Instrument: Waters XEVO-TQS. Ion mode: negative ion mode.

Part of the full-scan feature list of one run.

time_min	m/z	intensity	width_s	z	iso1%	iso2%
6.17	197.308	8.2e5	40	-	-	-
6.17	254.670	6.9e5	11	-	-	-
6.17	157.103	6.2e5	18	-	-	-
6.17	237.449	6.1e5	26	-	-	-
6.21	166.706	1.4e6	116	-	-	-
6.21	298.842	9.6e5	21	-	-	-
6.21	224.901	5.4e5	24	-	-	-
6.25	155.054	2.1e6	18	-	-	-
6.25	252.877	1.2e6	26	-	-	-
6.25	238.217	1.1e6	16	-	-	-
6.25	216.322	7.1e5	16	-	-	-
6.25	173.364	6.9e5	37	-	-	-
6.25	176.117	5.0e5	21	-	-	-
6.30	195.068	1.8e6	24	-	-	-
6.30	200.701	1.3e6	8	-	-	-
6.30	141.225	1.2e6	32	-	-	-
6.30	200.573	1.1e6	29	-	-	-
6.30	196.604	6.4e5	55	-	-	-
6.34	95.128	3.0e6	74	-	-	-
6.34	232.775	7.5e5	16	-	-	-
6.34	338.981	6.1e5	24	-	-	-
6.39	155.118	2.2e6	24	-	-	-
6.39	94.488	1.7e6	42	-	-	-
6.39	254.798	1.5e6	16	-	-	-
6.39	241.034	8.5e5	24	-	-	-
6.39	293.209	7.3e5	18	-	-	-
6.39	144.747	6.0e5	21	-	-	-
6.43	154.798	2.4e6	29	-	-	-
6.43	166.834	2.1e6	13	-	-	-
6.43	119.009	1.6e6	11	-	-	-
6.43	166.898	1.4e6	53	-	-	-
6.43	174.197	5.6e5	29	-	-	-
6.47	61.707	1.4e6	61	-	-	-
6.47	119.201	1.2e6	16	-	-	-
6.47	200.894	8.6e5	11	-	-	-
6.47	165.298	5.7e5	21	-	-	-
6.47	119.265	4.0e5	16	-	-	-
6.52	172.532	2.3e6	13	-	-	-
6.52	154.734	1.5e6	58	-	-	-
6.52	166.770	1.5e6	21	-	-	-
6.52	237.321	1.3e6	24	-	-	-
6.52	221.252	1.0e6	82	-	-	-
6.52	238.025	9.2e5	16	-	-	-
6.52	241.098	8.6e5	16	-	-	-
6.52	198.973	8.0e5	16	-	-	-
6.52	164.593	7.6e5	11	-	-	-
6.52	118.945	6.8e5	40	-	-	-
6.56	154.990	2.9e6	18	-	-	-
6.56	292.825	1.4e6	11	-	-	-
6.56	255.502	1.2e6	26	-	-	-
6.56	140.713	1.1e6	24	-	-	-
6.56	238.089	9.2e5	37	-	-	-
6.56	164.850	7.4e5	37	-	-	-
6.56	257.039	6.6e5	21	-	-	-
6.56	201.214	6.1e5	18	-	-	-
6.61	115.168	1.1e6	50	-	-	-
6.61	165.106	1.0e6	37	-	-	-
6.61	226.822	7.1e5	24	-	-	-
6.61	60.235	4.5e5	13	-	-	-
6.65	158.960	1.4e6	26	-	-	-
6.65	116.448	1.3e6	13	-	-	-
6.65	249.100	1.1e6	21	-	-	-
6.65	62.283	9.6e5	13	-	-	-
6.65	237.897	5.1e5	24	-	-	-
6.65	233.096	4.1e5	21	-	-	-
6.69	195.196	1.1e6	79	-	-	-
6.69	196.924	1.1e6	50	-	-	-
6.69	164.722	8.4e5	26	-	-	-
6.69	240.586	7.7e5	42	-	-	-
6.69	232.583	5.6e5	13	-	-	-
6.74	58.442	1.5e6	18	-	-	-
6.74	196.988	1.3e6	61	-	-	-
6.74	118.817	1.2e6	24	-	-	-
6.74	166.514	1.2e6	26	-	-	-
6.74	217.603	1.1e6	13	-	-	-
6.74	197.180	8.2e5	37	-	-	-
6.74	237.577	8.0e5	18	-	-	-
6.74	292.761	6.6e5	24	-	-	-
6.78	173.108	3.4e6	71	-	-	-
6.78	172.980	2.9e6	55	-	-	-
6.78	173.236	1.9e6	32	-	-	-
6.78	194.684	1.7e6	37	-	-	-
6.78	140.585	1.4e6	21	-	-	-
6.78	166.578	1.3e6	13	-	-	-
6.78	240.906	8.8e5	29	-	-	-
6.78	156.911	6.1e5	13	-	-	-
6.78	293.145	5.1e5	21	-	-	-
6.78	195.900	4.4e5	21	-	-	-
6.83	172.788	3.8e6	34	-	-	-
6.83	173.044	2.7e6	34	-	-	-
6.83	166.642	2.1e6	16	-	-	-
6.83	154.606	1.7e6	13	-	-	-
6.83	155.182	1.2e6	66	-	-	-
6.83	160.752	1.1e6	24	-	-	-
6.83	255.118	1.1e6	11	-	-	-
6.83	165.042	7.0e5	29	-	-	-
6.83	118.753	6.2e5	13	-	-	-
6.83	218.755	5.3e5	21	-	-	-
6.87	172.724	3.3e6	55	-	-	-
6.87	154.862	1.6e6	71	-	-	-
6.87	141.161	1.3e6	21	-	-	-
6.87	232.903	1.2e6	13	-	-	-
6.87	221.124	5.4e5	55	-	-	-
6.87	238.985	4.5e5	37	-	-	-
6.91	94.808	3.6e6	50	-	-	-
6.91	203.070	2.2e6	24	-	-	-
6.91	61.835	1.0e6	18	-	-	-
6.91	232.967	9.6e5	21	-	-	-
6.91	194.363	9.2e5	16	-	-	-
6.91	97.113	8.9e5	42	-	-	-
6.91	203.006	6.1e5	18	-	-	-
6.91	240.970	5.7e5	26	-	-	-
6.91	255.438	5.0e5	18	-	-	-
6.96	173.172	3.7e6	29	-	-	-
6.96	167.218	1.6e6	50	-	-	-
6.96	121.058	1.2e6	26	-	-	-
7.00	233.096	1.9e6	16	-	-	-
7.00	194.940	1.9e6	32	-	-	-
7.00	194.619	1.4e6	69	-	-	-
7.00	220.676	9.1e5	21	-	-	-
7.00	167.795	8.4e5	26	-	-	-
7.00	195.324	7.4e5	16	-	-	-
7.00	114.656	7.3e5	21	-	-	-
7.00	178.934	6.8e5	29	-	-	-
7.05	94.936	3.9e6	32	-	-	-
7.05	95.000	3.4e6	42	-	-	-
7.05	95.256	2.3e6	13	-	-	-
7.05	194.876	1.9e6	29	-	-	-
7.05	195.260	1.5e6	29	-	-	-
7.05	96.729	1.0e6	26	-	-	-
7.05	196.668	9.2e5	42	-	-	-
7.09	194.555	1.3e6	61	-	-	-
7.09	173.364	1.2e6	18	-	-	-
7.09	255.310	7.8e5	21	-	-	-
7.13	106.077	3.3e6	13	-	-	-
7.13	105.820	3.2e6	16	-	-	-
7.13	106.205	2.2e6	13	-	-	-
7.13	154.542	2.1e6	11	-	-	-
7.13	174.965	2.0e6	11	-	-	-
7.13	234.824	7.9e5	45	-	-	-
7.13	61.579	6.4e5	21	-	-	-
7.18	197.116	2.1e6	18	-	-	-
7.18	116.576	1.3e6	29	-	-	-
7.18	185.080	9.3e5	29	-	-	-
7.18	234.760	7.8e5	32	-	-	-
7.18	178.870	6.5e5	16	-	-	-
7.18	164.529	4.9e5	21	-	-	-
7.18	283.286	4.5e5	21	-	-	-
7.22	197.052	1.9e6	21	-	-	-
7.22	163.121	1.7e6	16	-	-	-
7.22	190.970	1.1e6	26	-	-	-
7.22	173.428	9.1e5	16	-	-	-
7.22	61.771	8.0e5	24	-	-	-
7.22	274.900	6.5e5	24	-	-	-
7.22	195.900	6.5e5	16	-	-	-
7.22	195.708	6.3e5	24	-	-	-
7.26	167.090	1.2e6	66	-	-	-
7.26	166.450	1.1e6	16	-	-	-
7.26	218.179	7.3e5	55	-	-	-
7.31	173.300	2.0e6	74	-	-	-
7.31	61.963	1.2e6	24	-	-	-
7.31	94.424	8.5e5	42	-	-	-
7.31	209.216	7.7e5	18	-	-	-
7.31	150.060	6.3e5	40	-	-	-
7.35	105.756	1.8e6	8	-	-	-
7.35	95.320	1.4e6	18	-	-	-
7.35	106.013	1.3e6	26	-	-	-
7.35	172.404	1.2e6	40	-	-	-
7.35	217.923	1.1e6	16	-	-	-
7.35	154.478	1.1e6	32	-	-	-
7.35	232.647	9.1e5	34	-	-	-
7.35	232.583	8.8e5	29	-	-	-
7.35	203.198	8.3e5	58	-	-	-
7.35	211.009	5.2e5	29	-	-	-
7.40	174.837	1.8e6	16	-	-	-
7.40	194.491	1.7e6	34	-	-	-
7.40	201.086	1.4e6	16	-	-	-
7.40	176.950	3.9e5	18	-	-	-
7.44	195.068	1.5e6	26	-	-	-
7.44	174.517	1.4e6	32	-	-	-
7.44	200.765	1.3e6	21	-	-	-
7.44	191.354	8.3e5	21	-	-	-
7.44	216.386	8.3e5	45	-	-	-
7.44	96.857	7.9e5	18	-	-	-
7.44	300.827	7.9e5	34	-	-	-
7.44	273.683	6.6e5	13	-	-	-
7.44	174.005	4.8e5	29	-	-	-
7.44	258.511	4.7e5	29	-	-	-
7.48	154.798	1.6e6	18	-	-	-
7.48	154.670	1.0e6	79	-	-	-
7.48	233.160	1.0e6	50	-	-	-
7.48	173.941	8.5e5	16	-	-	-
7.48	240.970	8.0e5	18	-	-	-
7.48	190.778	7.7e5	50	-	-	-
7.48	274.131	6.4e5	16	-	-	-
7.53	167.282	1.2e6	21	-	-	-
7.53	209.088	1.0e6	21	-	-	-
7.53	273.555	7.1e5	29	-	-	-
7.53	201.278	7.0e5	21	-	-	-
7.53	273.875	6.9e5	24	-	-	-
7.53	137.128	6.3e5	29	-	-	-
7.57	172.340	1.2e6	42	-	-	-
7.57	106.077	1.1e6	18	-	-	-
7.57	120.994	4.7e5	24	-	-	-
7.57	60.043	4.3e5	24	-	-	-
7.62	141.289	1.1e6	26	-	-	-
7.62	208.832	1.0e6	26	-	-	-
7.62	105.884	8.2e5	11	-	-	-
7.62	224.837	7.5e5	26	-	-	-
7.62	275.156	7.1e5	26	-	-	-
7.62	208.960	6.6e5	24	-	-	-
7.62	174.197	5.1e5	37	-	-	-
7.66	172.468	2.6e6	16	-	-	-
7.66	155.118	1.4e6	24	-	-	-
7.66	96.985	1.1e6	16	-	-	-
7.66	254.862	8.4e5	18	-	-	-
7.66	221.316	6.9e5	21	-	-	-
7.66	318.495	4.8e5	29	-	-	-
7.70	106.269	1.5e6	16	-	-	-
7.70	161.072	1.5e6	29	-	-	-
7.70	140.585	1.4e6	18	-	-	-
7.70	134.055	1.1e6	18	-	-	-
7.75	119.073	1.7e6	18	-	-	-
7.75	58.442	7.9e5	34	-	-	-
7.75	82.900	6.7e5	24	-	-	-
7.79	116.833	1.8e6	11	-	-	-
7.79	179.254	7.8e5	29	-	-	-
7.79	255.054	6.3e5	18	-	-	-
7.84	116.769	2.7e6	11	-	-	-
7.84	167.026	1.5e6	16	-	-	-
7.84	166.450	1.1e6	11	-	-	-
7.84	119.137	9.6e5	97	-	-	-
7.84	221.188	8.3e5	16	-	-	-
7.84	171.188	7.7e5	26	-	-	-
7.84	203.070	6.4e5	40	-	-	-
7.84	147.179	5.5e5	16	-	-	-
7.84	233.160	4.6e5	24	-	-	-
7.88	109.086	6.1e5	21	-	-	-
7.88	177.974	5.5e5	29	-	-	-
7.88	222.980	4.9e5	24	-	-	-
7.92	122.082	1.7e6	16	-	-	-
7.92	122.275	1.5e6	24	-	-	-
7.92	121.826	1.4e6	11	-	-	-
7.92	174.901	1.2e6	11	-	-	-
7.92	121.890	1.1e6	40	-	-	-
7.92	121.954	1.0e6	16	-	-	-
7.92	122.146	1.0e6	16	-	-	-
7.92	140.649	9.5e5	42	-	-	-
7.92	122.211	9.0e5	24	-	-	-
7.92	164.850	6.9e5	47	-	-	-
7.92	179.126	6.2e5	42	-	-	-
7.92	267.025	5.3e5	24	-	-	-
7.97	140.905	1.4e6	18	-	-	-
7.97	106.141	1.2e6	21	-	-	-
7.97	173.941	8.5e5	16	-	-	-
7.97	96.857	8.2e5	37	-	-	-
7.97	97.049	6.7e5	21	-	-	-
7.97	209.216	4.0e5	18	-	-	-
8.01	172.916	3.9e6	11	-	-	-
8.01	116.512	1.0e6	32	-	-	-
8.01	208.640	1.0e6	24	-	-	-
8.01	196.860	7.9e5	26	-	-	-
8.01	82.964	5.7e5	29	-	-	-
8.06	141.033	1.6e6	24	-	-	-
8.06	165.298	5.8e5	18	-	-	-
8.06	204.927	5.8e5	26	-	-	-
8.06	94.424	4.8e5	21	-	-	-
8.10	216.642	4.0e6	11	-	-	-
8.10	173.108	2.7e6	16	-	-	-
8.10	117.025	2.3e6	26	-	-	-
8.10	191.098	2.1e6	18	-	-	-
8.10	194.491	1.7e6	24	-	-	-
8.10	167.282	1.1e6	16	-	-	-
8.10	197.180	8.9e5	32	-	-	-
8.10	200.829	7.7e5	47	-	-	-
8.10	201.022	6.7e5	34	-	-	-
8.10	258.511	6.5e5	32	-	-	-
8.10	209.024	4.6e5	32	-	-	-
8.14	141.161	1.8e6	13	-	-	-
8.14	216.514	1.7e6	34	-	-	-
8.14	197.052	1.1e6	26	-	-	-
8.14	167.154	1.1e6	21	-	-	-
8.14	177.206	7.0e5	47	-	-	-
8.14	234.952	6.9e5	21	-	-	-
8.19	117.217	2.6e6	16	-	-	-
8.19	116.640	1.9e6	18	-	-	-
8.19	118.817	1.7e6	21	-	-	-
8.19	116.704	1.6e6	42	-	-	-
8.19	174.645	1.4e6	16	-	-	-
8.19	197.116	1.1e6	24	-	-	-
8.19	221.060	8.9e5	37	-	-	-
8.19	336.868	6.5e5	29	-	-	-
8.19	141.353	5.4e5	18	-	-	-
8.23	174.773	2.0e6	16	-	-	-
8.23	154.734	1.7e6	50	-	-	-
8.23	200.958	1.0e6	26	-	-	-
8.23	135.847	6.8e5	13	-	-	-
8.27	166.706	2.0e6	24	-	-	-
8.27	97.177	1.1e6	29	-	-	-
8.27	235.080	1.0e6	18	-	-	-
8.27	155.118	9.1e5	18	-	-	-
8.27	165.170	8.0e5	37	-	-	-
8.27	60.107	6.8e5	24	-	-	-
8.32	95.192	2.5e6	11	-	-	-
8.32	65.997	1.5e6	16	-	-	-
8.32	106.205	9.4e5	21	-	-	-
8.32	190.586	8.6e5	16	-	-	-
8.36	172.468	2.1e6	8	-	-	-
8.36	233.031	1.9e6	45	-	-	-
8.36	174.901	1.0e6	16	-	-	-
8.36	232.711	8.3e5	21	-	-	-
8.36	221.252	5.1e5	16	-	-	-
8.41	65.677	1.1e6	13	-	-	-
8.41	196.604	1.1e6	32	-	-	-
8.41	186.681	7.2e5	37	-	-	-
8.41	156.783	6.2e5	18	-	-	-
8.41	82.772	6.1e5	21	-	-	-
8.45	232.967	1.2e6	18	-	-	-
8.45	175.221	1.2e6	26	-	-	-
8.45	120.994	6.0e5	26	-	-	-
8.49	172.532	2.1e6	18	-	-	-
8.49	136.936	1.2e6	16	-	-	-
8.49	65.933	9.1e5	18	-	-	-
8.49	167.218	8.4e5	100	-	-	-
8.49	119.201	8.1e5	55	-	-	-
8.49	190.906	7.5e5	24	-	-	-
8.54	141.225	9.5e5	13	-	-	-
8.54	233.224	8.6e5	26	-	-	-
8.54	220.996	8.5e5	34	-	-	-
8.54	190.650	6.7e5	37	-	-	-
8.54	96.729	5.2e5	18	-	-	-
8.54	163.121	5.1e5	26	-	-	-
8.58	175.029	1.8e6	21	-	-	-
8.58	94.488	1.8e6	11	-	-	-
8.58	191.034	1.4e6	13	-	-	-
8.63	95.256	1.5e6	29	-	-	-
8.63	117.345	1.4e6	11	-	-	-
8.63	154.670	1.3e6	37	-	-	-
8.63	174.709	1.1e6	16	-	-	-
8.63	65.869	1.1e6	24	-	-	-
8.63	255.246	8.3e5	18	-	-	-
8.63	190.970	6.9e5	45	-	-	-
8.63	96.921	4.8e5	40	-	-	-
8.67	117.281	1.6e6	16	-	-	-
8.67	140.713	1.4e6	11	-	-	-
8.67	232.839	1.2e6	18	-	-	-
8.67	254.926	5.5e5	24	-	-	-
8.67	200.829	4.6e5	13	-	-	-
8.71	117.089	2.6e6	16	-	-	-
8.71	117.153	2.1e6	24	-	-	-
8.71	173.236	1.8e6	42	-	-	-
8.71	140.521	7.2e5	18	-	-	-
8.71	233.160	6.9e5	21	-	-	-
8.71	194.555	6.6e5	32	-	-	-
8.71	191.290	5.3e5	34	-	-	-
8.71	156.911	4.9e5	21	-	-	-
8.76	154.990	1.2e6	18	-	-	-
8.76	97.113	8.8e5	32	-	-	-
8.76	196.732	8.2e5	24	-	-	-
8.76	164.593	8.1e5	45	-	-	-
8.76	202.942	8.0e5	21	-	-	-
8.76	197.180	5.6e5	29	-	-	-
8.76	190.778	5.0e5	16	-	-	-
8.76	336.676	4.7e5	21	-	-	-
8.76	65.549	4.7e5	13	-	-	-
8.80	273.939	7.8e5	16	-	-	-
8.80	273.363	4.3e5	16	-	-	-
8.80	245.067	3.8e5	26	-	-	-
8.85	94.680	1.9e6	47	-	-	-
8.85	167.154	1.3e6	18	-	-	-
8.85	175.285	1.3e6	21	-	-	-
8.85	232.583	1.1e6	24	-	-	-
8.85	196.668	7.7e5	34	-	-	-
8.85	173.749	7.5e5	16	-	-	-
8.85	116.384	7.4e5	18	-	-	-
8.89	273.747	1.3e6	13	-	-	-
8.89	157.039	1.1e6	13	-	-	-
8.89	166.578	8.1e5	18	-	-	-
8.89	258.959	7.4e5	18	-	-	-
8.89	195.196	7.1e5	18	-	-	-
8.89	118.753	7.1e5	45	-	-	-
8.93	94.872	2.7e6	40	-	-	-
8.93	217.411	9.2e5	24	-	-	-
8.93	220.804	8.0e5	26	-	-	-
8.93	105.884	6.9e5	26	-	-	-
8.93	274.003	6.1e5	21	-	-	-
8.93	190.714	5.2e5	26	-	-	-
8.93	161.136	4.6e5	16	-	-	-
8.98	116.769	2.3e6	50	-	-	-
8.98	155.054	1.5e6	13	-	-	-
8.98	172.532	1.5e6	16	-	-	-
8.98	196.924	8.1e5	26	-	-	-
8.98	164.722	7.6e5	53	-	-	-
8.98	468.801	7.6e5	24	-	-	-
8.98	164.850	5.5e5	40	-	-	-
8.98	173.685	4.4e5	26	-	-	-
8.98	258.895	4.3e5	16	-	-	-
9.02	195.004	1.0e6	29	-	-	-
9.02	220.612	6.7e5	24	-	-	-
9.02	208.960	5.2e5	21	-	-	-
